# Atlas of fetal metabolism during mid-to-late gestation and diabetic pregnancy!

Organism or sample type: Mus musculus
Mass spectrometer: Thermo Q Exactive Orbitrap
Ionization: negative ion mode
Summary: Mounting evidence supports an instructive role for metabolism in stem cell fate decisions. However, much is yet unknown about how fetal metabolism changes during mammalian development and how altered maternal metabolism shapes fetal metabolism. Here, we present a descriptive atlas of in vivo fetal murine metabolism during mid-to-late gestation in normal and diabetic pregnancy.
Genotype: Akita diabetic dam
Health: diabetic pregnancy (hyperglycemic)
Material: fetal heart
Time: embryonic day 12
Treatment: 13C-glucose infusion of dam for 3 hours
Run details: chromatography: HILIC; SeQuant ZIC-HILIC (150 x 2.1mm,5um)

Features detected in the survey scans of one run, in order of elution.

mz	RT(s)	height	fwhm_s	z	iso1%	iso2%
312.085	437	8.0e4	25	-	-	-
404.111	437	7.4e4	19	-	-	-
72.016	437	4.6e4	31	-	-	-
144.037	437	4.2e4	31	-	-	-
170.044	437	3.8e4	59	-	-	-
203.055	437	3.5e4	103	-	-	-
373.123	440	2.2e5	25	1	30	16
242.050	440	2.2e5	25	1	22	-
367.102	440	2.0e5	25	-	-	-
309.086	440	2.0e5	31	-	-	-
755.132	440	1.3e5	19	-	-	-
369.110	440	1.2e5	22	-	-	-
145.041	440	1.2e5	22	-	-	-
182.065	440	1.1e5	34	1	23	73
175.059	440	1.1e5	46	-	-	-
248.071	440	9.9e4	22	-	-	-
182.935	440	9.2e4	72	-	-	-
370.113	440	8.9e4	31	-	-	-
313.134	440	8.6e4	25	-	-	-
880.146	440	8.1e4	15	-	-	-
120.036	440	7.8e4	31	-	-	-
182.987	440	7.3e4	49	-	-	-
115.030	440	7.2e4	31	-	-	-
308.116	440	6.4e4	56	-	-	-
366.107	440	6.1e4	25	-	-	-
309.120	440	5.1e4	34	-	-	-
209.008	440	5.0e4	31	-	-	-
312.131	440	4.8e4	16	-	-	-
393.107	440	4.7e4	19	-	-	-
402.162	440	4.6e4	15	-	-	-
379.144	440	4.6e4	25	-	-	-
438.147	440	4.5e4	31	-	-	-
417.186	440	4.4e4	28	-	-	-
262.056	440	4.3e4	31	-	-	-
270.028	440	4.3e4	25	-	-	-
198.006	440	4.2e4	40	-	-	-
197.056	440	4.0e4	37	-	-	-
222.061	440	3.8e4	34	-	-	-
304.033	440	3.6e4	19	-	-	-
180.058	443	1.9e5	34	-	-	-
143.033	443	1.8e5	47	-	-	-
310.124	443	1.5e5	19	-	-	-
74.022	443	1.4e5	31	-	-	-
123.047	443	1.3e5	34	-	-	-
180.029	443	1.2e5	25	-	-	-
173.044	443	1.2e5	49	-	-	-
114.026	443	1.2e5	31	-	-	-
368.106	443	1.1e5	25	-	-	-
145.054	443	9.9e4	16	-	-	-
165.009	443	9.8e4	15	-	-	-
102.026	443	9.3e4	40	-	-	-
211.081	443	8.6e4	22	-	-	-
214.013	443	7.8e4	28	-	-	-
162.047	443	6.8e4	34	-	-	-
316.144	443	6.7e4	19	-	-	-
329.123	443	6.0e4	56	-	-	-
311.127	443	5.6e4	19	-	-	-
636.172	443	5.4e4	12	-	-	-
103.029	443	5.1e4	25	-	-	-
395.078	443	4.7e4	25	-	-	-
136.050	443	4.3e4	19	-	-	-
202.034	443	4.3e4	19	-	-	-
349.064	443	4.0e4	12	-	-	-
125.034	443	3.9e4	25	-	-	-
232.024	443	3.8e4	46	-	-	-
371.117	443	3.7e4	13	-	-	-
163.051	443	3.7e4	40	-	-	-
256.060	443	3.5e4	15	-	-	-
255.076	443	3.5e4	19	-	-	-
164.054	443	3.3e4	19	-	-	-
761.186	443	3.1e4	13	-	-	-
144.005	446	2.2e5	53	-	-	-
118.039	446	2.0e5	34	-	-	-
294.094	446	1.5e5	19	-	-	-
105.036	446	1.4e5	31	-	-	-
181.061	446	1.4e5	31	-	-	-
276.084	446	1.3e5	28	-	-	-
167.064	446	1.2e5	31	-	-	-
165.011	446	1.1e5	12	-	-	-
73.568	446	1.1e5	25	-	-	-
361.090	446	1.1e5	22	-	-	-
146.057	446	9.1e4	25	-	-	-
358.080	446	7.6e4	28	-	-	-
511.158	446	7.0e4	12	-	-	-
191.055	446	6.9e4	49	-	-	-
436.111	446	6.9e4	25	-	-	-
329.137	446	6.7e4	19	-	-	-
912.127	446	6.5e4	25	-	-	-
149.074	446	6.4e4	28	-	-	-
667.116	446	6.3e4	19	-	-	-
793.168	446	5.9e4	15	-	-	-
330.140	446	5.8e4	12	-	-	-
277.057	446	5.2e4	19	-	-	-
291.084	446	5.1e4	12	-	-	-
359.118	446	5.1e4	19	-	-	-
110.007	446	4.7e4	22	-	-	-
95.012	446	4.7e4	34	-	-	-
343.080	446	3.9e4	34	-	-	-
273.074	446	3.8e4	25	-	-	-
490.148	446	3.4e4	12	-	-	-
73.567	446	3.2e4	25	-	-	-
121.043	446	3.1e4	28	-	-	-
73.019	446	2.5e4	40	-	-	-
158.125	446	2.2e4	657	-	-	-
113.034	450	2.1e5	28	-	-	-
173.007	450	1.9e5	75	-	-	-
328.133	450	1.5e5	19	-	-	-
272.107	450	1.5e5	25	-	-	-
391.101	450	1.4e5	22	1	36	-
267.090	450	1.3e5	22	-	-	-
236.076	450	1.2e5	25	-	-	-
241.010	450	1.2e5	31	-	-	-
292.057	450	1.0e5	19	-	-	-
317.128	450	1.0e5	19	-	-	-
114.018	450	9.7e4	28	-	-	-
193.034	450	9.5e4	43	-	-	-
268.094	450	8.9e4	22	-	-	-
397.121	450	6.8e4	15	-	-	-
222.079	450	6.6e4	28	-	-	-
771.119	450	5.9e4	12	-	-	-
167.042	450	5.9e4	22	-	-	-
242.096	450	5.7e4	28	-	-	-
418.112	450	5.6e4	16	-	-	-
377.102	450	4.9e4	31	-	-	-
808.167	450	4.7e4	12	-	-	-
139.005	450	4.6e4	49	-	-	-
247.031	450	4.4e4	28	-	-	-
237.080	450	4.3e4	28	-	-	-
311.167	450	3.7e4	78	-	-	-
238.083	450	3.5e4	12	-	-	-
383.098	450	3.3e4	16	-	-	-
394.111	450	3.3e4	19	-	-	-
83.012	450	3.0e4	43	-	-	-
364.100	450	2.7e4	19	-	-	-
170.995	453	2.2e5	81	-	-	-
221.076	453	2.0e5	25	-	-	-
417.093	453	1.7e5	18	-	-	-
196.027	453	1.3e5	25	-	-	-
321.129	453	9.3e4	25	-	-	-
376.099	453	9.2e4	22	-	-	-
112.050	453	9.1e4	62	-	-	-
365.134	453	9.0e4	25	-	-	-
286.003	453	8.5e4	31	-	-	-
145.066	453	8.3e4	12	-	-	-
414.083	453	7.0e4	12	-	-	-
371.081	453	6.7e4	28	-	-	-
269.097	453	6.5e4	28	-	-	-
190.034	453	6.2e4	65	-	-	-
255.008	453	6.1e4	12	-	-	-
183.028	453	5.9e4	87	-	-	-
253.056	453	5.4e4	25	-	-	-
279.076	453	3.9e4	19	-	-	-
219.069	456	1.9e5	25	-	-	-
220.072	456	1.7e5	25	-	-	-
471.103	456	1.5e5	22	-	-	-
165.042	456	1.1e5	22	-	-	-
164.996	456	9.0e4	19	-	-	-
433.055	456	8.2e4	12	-	-	-
80.964	456	8.1e4	347	-	-	-
121.039	456	7.8e4	40	-	-	-
164.961	456	6.8e4	22	-	-	-
188.102	456	5.4e4	19	-	-	-
466.121	456	5.3e4	12	-	-	-
165.030	456	4.3e4	15	-	-	-
77.038	456	4.3e4	22	-	-	-
182.978	456	3.1e4	31	-	-	-
201.039	456	2.5e4	16	-	-	-
287.011	456	2.3e4	12	-	-	-
326.107	459	2.0e5	16	-	-	-
599.161	459	1.3e5	22	-	-	-
286.075	459	1.2e5	25	-	-	-
332.128	459	9.3e4	19	-	-	-
327.111	459	9.2e4	19	-	-	-
328.115	459	9.0e4	19	-	-	-
293.041	459	7.5e4	9	-	-	-
271.059	459	7.3e4	12	-	-	-
292.096	459	5.4e4	16	-	-	-
329.118	459	4.6e4	15	-	-	-
286.024	459	4.4e4	16	-	-	-
295.092	459	4.3e4	19	-	-	-
165.003	459	3.9e4	18	-	-	-
182.945	459	2.7e4	59	-	-	-
282.279	459	2.4e4	79	-	-	-
147.041	462	1.2e5	12	-	-	-
290.061	462	1.2e5	28	-	-	-
286.111	462	1.2e5	28	1	26	20
324.092	462	6.7e4	25	-	-	-
596.151	462	5.6e4	16	-	-	-
236.022	462	4.9e4	22	-	-	-
328.057	462	4.8e4	19	-	-	-
306.093	462	4.7e4	22	-	-	-
455.093	462	3.1e4	12	-	-	-
314.061	462	2.4e4	16	-	-	-
145.049	465	2.1e5	28	-	-	-
146.091	465	1.9e5	15	-	-	-
264.108	465	1.9e5	22	-	-	-
307.113	465	1.7e5	59	-	-	-
444.170	465	1.7e5	22	1	19	-
293.097	465	1.3e5	34	-	-	-
148.044	465	9.9e4	12	-	-	-
